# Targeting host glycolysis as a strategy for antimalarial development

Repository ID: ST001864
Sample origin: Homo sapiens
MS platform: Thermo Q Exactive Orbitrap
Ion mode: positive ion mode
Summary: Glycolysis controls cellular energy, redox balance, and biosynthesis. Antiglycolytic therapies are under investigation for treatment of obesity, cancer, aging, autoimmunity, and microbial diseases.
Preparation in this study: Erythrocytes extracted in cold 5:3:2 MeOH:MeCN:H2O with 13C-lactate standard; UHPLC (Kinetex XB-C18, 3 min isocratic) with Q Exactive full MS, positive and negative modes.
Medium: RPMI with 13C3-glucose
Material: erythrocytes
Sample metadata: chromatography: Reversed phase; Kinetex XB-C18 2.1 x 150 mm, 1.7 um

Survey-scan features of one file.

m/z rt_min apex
167.989 1.33 4.2e5
346.180 1.33 4.1e5
178.971 1.33 3.9e5
146.488 1.33 3.8e5
81.018 1.34 2.0e8
287.978 1.34 6.1e6
146.007 1.34 4.4e6
120.048 1.34 2.1e6
157.515 1.34 1.8e6
166.502 1.34 1.5e6
184.995 1.34 1.5e6
154.993 1.34 1.2e6
167.499 1.34 8.8e5
97.995 1.34 8.6e5
191.978 1.34 8.4e5
165.501 1.34 6.9e5
164.967 1.34 6.6e5
228.965 1.34 6.5e5
176.975 1.34 6.5e5
105.982 1.34 5.0e5
146.509 1.34 4.9e5
509.297 1.34 4.5e5
127.980 1.34 4.2e5
131.118 1.35 7.0e6
150.951 1.35 3.4e6
160.497 1.35 2.3e6
157.029 1.35 1.3e6
259.983 1.35 1.2e6
252.108 1.35 7.3e5
168.962 1.35 6.0e5
112.051 1.35 5.4e5
230.966 1.35 5.2e5
230.960 1.35 4.6e5
161.495 1.35 4.4e5
79.022 1.36 3.7e9
167.487 1.36 4.3e6
146.986 1.36 2.5e6
138.000 1.36 2.4e6
74.025 1.36 1.8e6
473.120 1.36 1.7e6
178.946 1.36 1.5e6
157.029 1.36 7.7e5
134.956 1.36 6.4e5
217.044 1.36 5.5e5
129.490 1.36 3.6e5
146.490 1.36 3.6e5
327.883 1.36 3.4e5
134.045 1.37 3.4e7
88.040 1.37 5.8e6
145.988 1.37 4.3e6
116.035 1.37 3.6e6
138.998 1.37 4.7e5
140.010 1.37 4.3e5
182.945 1.37 4.0e5
265.978 1.37 3.5e5
166.489 1.37 3.4e5
155.991 1.38 8.4e5
267.978 1.38 5.0e5
209.964 1.39 3.8e6
328.020 1.39 8.2e5
212.059 1.39 6.2e5
250.006 1.39 5.1e5
255.963 1.39 4.7e5
204.000 1.39 4.6e5
425.055 1.39 4.0e5
240.988 1.40 4.4e6
258.961 1.40 1.8e6
427.095 1.40 1.4e6
342.984 1.40 1.4e6
148.992 1.40 5.4e5
219.010 1.40 4.4e5
398.008 1.40 3.3e5
79.031 1.41 2.8e6
191.066 1.41 3.8e5
197.946 1.41 3.3e5
100.015 1.41 3.2e5
172.977 1.42 1.0e6
79.007 1.42 8.9e5
159.113 1.42 8.8e5
118.508 1.42 7.2e5
274.103 1.43 5.0e5
153.959 1.43 4.4e5
78.993 1.43 4.0e5
79.030 1.44 1.8e6
88.077 1.44 1.3e6
260.956 1.44 8.2e5
76.040 1.44 8.0e5
117.103 1.44 6.5e5
147.113 1.44 5.9e5
254.964 1.44 3.4e5
101.072 1.45 8.0e5
85.077 1.45 7.7e5
152.952 1.45 5.0e5
406.005 1.45 4.9e5
219.048 1.45 4.8e5
127.513 1.45 4.6e5
242.984 1.45 4.5e5
327.991 1.45 3.3e5
81.018 1.46 1.4e8
273.963 1.46 7.6e6
